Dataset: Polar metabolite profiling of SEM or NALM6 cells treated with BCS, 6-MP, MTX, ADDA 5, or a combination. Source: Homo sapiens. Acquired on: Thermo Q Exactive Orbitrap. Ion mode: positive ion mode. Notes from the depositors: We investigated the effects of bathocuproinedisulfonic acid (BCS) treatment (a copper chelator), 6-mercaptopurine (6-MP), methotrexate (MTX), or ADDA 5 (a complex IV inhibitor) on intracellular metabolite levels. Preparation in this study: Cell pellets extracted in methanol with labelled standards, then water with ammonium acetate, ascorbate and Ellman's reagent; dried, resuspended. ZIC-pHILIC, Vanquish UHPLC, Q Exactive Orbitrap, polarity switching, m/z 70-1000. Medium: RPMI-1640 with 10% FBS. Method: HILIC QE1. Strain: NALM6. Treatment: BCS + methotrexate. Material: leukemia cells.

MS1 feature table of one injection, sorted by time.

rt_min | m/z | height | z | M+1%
7.68 | 444.056 | 8.6e5 | - | -
7.68 | 319.063 | 8.1e5 | - | -
7.68 | 296.097 | 7.8e5 | - | -
7.68 | 323.094 | 7.7e5 | - | -
7.68 | 719.057 | 7.4e5 | - | -
7.68 | 499.056 | 6.5e5 | - | -
7.68 | 336.052 | 6.3e5 | - | -
7.68 | 174.039 | 6.3e5 | - | -
7.68 | 124.999 | 6.0e5 | - | -
7.68 | 177.043 | 5.9e5 | - | -
7.68 | 497.059 | 5.7e5 | - | -
7.68 | 448.050 | 5.4e5 | - | -
7.68 | 342.044 | 5.1e5 | - | -
7.68 | 501.053 | 4.0e5 | - | -
7.68 | 285.046 | 3.6e5 | - | -
7.68 | 199.060 | 3.6e5 | - | -
7.68 | 287.043 | 3.1e5 | - | -
7.68 | 707.074 | 3.0e5 | - | -
7.68 | 283.049 | 3.0e5 | - | -
7.68 | 393.049 | 3.0e5 | - | -
7.68 | 391.052 | 2.9e5 | - | -
7.68 | 78.067 | 2.9e5 | - | -
7.68 | 149.034 | 2.5e5 | - | -
7.68 | 173.092 | 2.5e5 | - | -
7.68 | 503.050 | 2.4e5 | - | -
7.68 | 255.059 | 2.1e5 | - | -
7.68 | 181.037 | 2.0e5 | - | -
7.68 | 309.128 | 2.0e5 | - | -
7.68 | 450.047 | 2.0e5 | - | -
7.68 | 307.113 | 1.9e5 | - | -
7.68 | 721.053 | 1.9e5 | - | -
7.68 | 181.049 | 1.7e5 | - | -
7.68 | 240.099 | 1.7e5 | - | -
7.68 | 144.029 | 1.7e5 | - | -
7.68 | 322.113 | 1.5e5 | - | -
7.68 | 214.090 | 1.5e5 | - | -
7.68 | 205.082 | 1.5e5 | - | -
7.68 | 300.069 | 1.5e5 | - | -
7.68 | 196.006 | 1.4e5 | - | -
7.68 | 335.037 | 1.4e5 | - | -
7.68 | 197.044 | 1.3e5 | - | -
7.68 | 297.069 | 1.2e5 | - | -
7.68 | 267.083 | 1.1e5 | - | -
7.68 | 240.107 | 1.0e5 | - | -
7.68 | 91.723 | 1.0e5 | - | -
7.68 | 87.055 | 9.3e4 | - | -
7.68 | 118.065 | 9.1e4 | - | -
7.71 | 158.154 | 9.5e5 | - | -
7.71 | 132.071 | 8.4e5 | - | -
7.71 | 132.081 | 5.8e5 | - | -
7.71 | 141.999 | 5.6e5 | - | -
7.71 | 334.124 | 5.3e5 | - | -
7.71 | 305.097 | 5.2e5 | - | -
7.71 | 159.076 | 5.1e5 | - | -
7.71 | 129.066 | 4.4e5 | - | -
7.71 | 230.066 | 4.3e5 | - | -
7.71 | 256.104 | 3.9e5 | - | -
7.71 | 251.124 | 3.5e5 | - | -
7.71 | 143.045 | 3.3e5 | - | -
7.71 | 297.134 | 2.6e5 | - | -
7.71 | 314.107 | 2.6e5 | - | -
7.71 | 275.076 | 2.5e5 | - | -
7.71 | 135.095 | 2.4e5 | - | -
7.71 | 432.143 | 2.2e5 | - | -
7.71 | 316.163 | 2.0e5 | - | -
7.71 | 253.118 | 1.9e5 | - | -
7.71 | 121.039 | 1.8e5 | - | -
7.71 | 179.081 | 1.7e5 | - | -
7.71 | 178.122 | 1.7e5 | - | -
7.71 | 294.101 | 1.6e5 | - | -
7.71 | 270.148 | 1.5e5 | - | -
7.71 | 226.083 | 1.4e5 | - | -
7.71 | 111.019 | 1.4e5 | - | -
7.71 | 190.129 | 1.4e5 | - | -
7.71 | 350.107 | 1.3e5 | - | -
7.71 | 152.070 | 1.2e5 | - | -
7.71 | 393.102 | 1.2e5 | - | -
7.71 | 290.098 | 1.1e5 | - | -
7.71 | 301.102 | 9.5e4 | - | -
7.71 | 810.598 | 8.8e4 | - | -
7.71 | 168.011 | 8.5e4 | - | -
7.71 | 172.024 | 8.4e4 | - | -
7.74 | 355.068 | 2.5e5 | - | -
7.74 | 223.092 | 1.4e5 | - | -
7.74 | 102.091 | 1.4e5 | - | -
7.74 | 154.061 | 1.2e5 | - | -
7.76 | 346.059 | 5.8e5 | - | -
7.76 | 430.109 | 5.0e5 | - | -
7.76 | 244.093 | 2.9e5 | - | -
7.76 | 383.012 | 2.1e5 | - | -
7.76 | 279.090 | 1.8e5 | - | -
7.76 | 211.018 | 1.7e5 | - | -
7.76 | 177.087 | 1.5e5 | - | -
7.76 | 386.119 | 1.4e5 | - | -
7.76 | 219.056 | 1.1e5 | - | -
7.76 | 377.118 | 1.1e5 | - | -
7.79 | 94.062 | 9.3e5 | - | -
7.79 | 389.020 | 1.6e5 | - | -
7.82 | 173.055 | 4.7e5 | - | -
7.82 | 124.125 | 2.6e5 | - | -
7.82 | 228.110 | 1.6e5 | - | -
7.82 | 125.093 | 1.4e5 | - | -
7.82 | 370.052 | 1.0e5 | - | -
7.84 | 113.034 | 4.4e5 | - | -
7.84 | 435.219 | 4.2e5 | 1 | 29
7.84 | 706.009 | 3.9e5 | - | -
7.84 | 189.196 | 3.2e5 | - | -
7.84 | 293.086 | 2.8e5 | - | -
7.84 | 433.108 | 2.5e5 | - | -
7.84 | 205.191 | 2.4e5 | - | -
7.84 | 362.083 | 2.4e5 | - | -
7.84 | 159.051 | 2.1e5 | - | -
7.84 | 347.060 | 1.7e5 | - | -
7.84 | 417.113 | 1.6e5 | - | -
7.84 | 194.117 | 1.6e5 | - | -
7.84 | 118.050 | 1.5e5 | - | -
7.84 | 213.048 | 1.5e5 | - | -
7.84 | 503.230 | 1.4e5 | - | -
7.84 | 353.118 | 1.3e5 | - | -
7.84 | 428.384 | 1.3e5 | - | -
7.84 | 249.118 | 1.3e5 | - | -
7.84 | 407.129 | 1.3e5 | - | -
7.84 | 138.091 | 1.1e5 | - | -
7.84 | 144.138 | 1.0e5 | - | -
7.84 | 229.199 | 8.6e4 | - | -
7.84 | 204.050 | 7.4e4 | - | -
7.87 | 518.256 | 5.5e5 | 1 | 37
7.87 | 419.081 | 3.3e5 | - | -
7.87 | 438.220 | 3.0e5 | - | -
7.87 | 390.059 | 2.6e5 | - | -
7.87 | 386.162 | 2.6e5 | - | -
7.87 | 444.379 | 2.6e5 | - | -
7.87 | 276.090 | 2.0e5 | - | -
7.87 | 370.167 | 2.0e5 | - | -
7.87 | 344.058 | 1.3e5 | - | -
7.87 | 391.134 | 1.2e5 | - | -
7.87 | 167.154 | 1.2e5 | - | -
7.87 | 239.149 | 1.2e5 | - | -
7.87 | 82.052 | 1.1e5 | - | -
7.87 | 352.321 | 1.0e5 | - | -
7.87 | 178.159 | 8.9e4 | - | -
7.87 | 213.159 | 8.8e4 | - | -
7.90 | 374.130 | 2.1e5 | - | -
7.90 | 411.049 | 1.2e5 | - | -
7.90 | 207.097 | 1.1e5 | - | -
7.90 | 150.026 | 1.1e5 | - | -
7.90 | 169.097 | 9.4e4 | - | -
7.92 | 122.071 | 1.4e5 | - | -
7.92 | 379.086 | 1.4e5 | - | -
7.92 | 332.561 | 1.4e5 | - | -
7.92 | 176.139 | 1.3e5 | - | -
7.92 | 174.127 | 1.3e5 | - | -
7.92 | 89.071 | 1.2e5 | - | -
7.92 | 73.789 | 1.1e5 | - | -
7.92 | 378.169 | 1.1e5 | - | -
7.92 | 560.078 | 1.1e5 | - | -
7.95 | 686.097 | 2.7e5 | - | -
7.95 | 410.373 | 1.3e5 | - | -
7.95 | 205.129 | 1.3e5 | - | -
7.95 | 251.185 | 1.3e5 | - | -
7.95 | 542.068 | 1.0e5 | - | -
7.95 | 283.078 | 9.5e4 | - | -
7.95 | 198.148 | 9.3e4 | - | -
7.95 | 158.165 | 8.4e4 | - | -
7.98 | 191.040 | 3.2e5 | - | -
7.98 | 73.790 | 1.7e5 | - | -
7.98 | 337.135 | 1.7e5 | - | -
7.98 | 461.358 | 1.6e5 | - | -
7.98 | 314.134 | 1.2e5 | - | -
7.98 | 200.183 | 1.2e5 | - | -
7.98 | 161.082 | 9.9e4 | - | -
7.98 | 522.251 | 9.8e4 | - | -
8.01 | 130.044 | 4.6e5 | - | -
8.01 | 169.985 | 4.1e5 | - | -
8.01 | 147.067 | 3.6e5 | - | -
8.01 | 147.028 | 3.4e5 | - | -
8.01 | 151.047 | 3.3e5 | - | -
8.01 | 437.092 | 2.0e5 | - | -
8.01 | 130.010 | 1.8e5 | - | -
8.01 | 184.181 | 1.7e5 | - | -
8.01 | 789.129 | 1.5e5 | - | -
8.01 | 228.232 | 1.4e5 | - | -
8.01 | 412.098 | 1.4e5 | - | -
8.01 | 199.144 | 1.4e5 | - | -
8.01 | 103.086 | 1.4e5 | - | -
8.01 | 95.060 | 1.3e5 | - | -
8.01 | 548.228 | 1.2e5 | - | -
8.01 | 96.044 | 9.3e4 | - | -
8.01 | 237.163 | 8.5e4 | - | -
8.03 | 110.027 | 8.4e5 | - | -
8.03 | 133.060 | 4.0e5 | - | -
8.03 | 130.056 | 2.4e5 | - | -
8.06 | 148.004 | 9.0e5 | - | -
8.06 | 130.054 | 5.6e5 | - | -
8.06 | 108.011 | 3.5e5 | - | -
8.06 | 131.047 | 3.3e5 | - | -
8.06 | 143.048 | 2.3e5 | - | -
8.06 | 130.089 | 2.1e5 | - | -
8.06 | 147.060 | 1.8e5 | - | -
8.06 | 124.059 | 1.5e5 | - | -
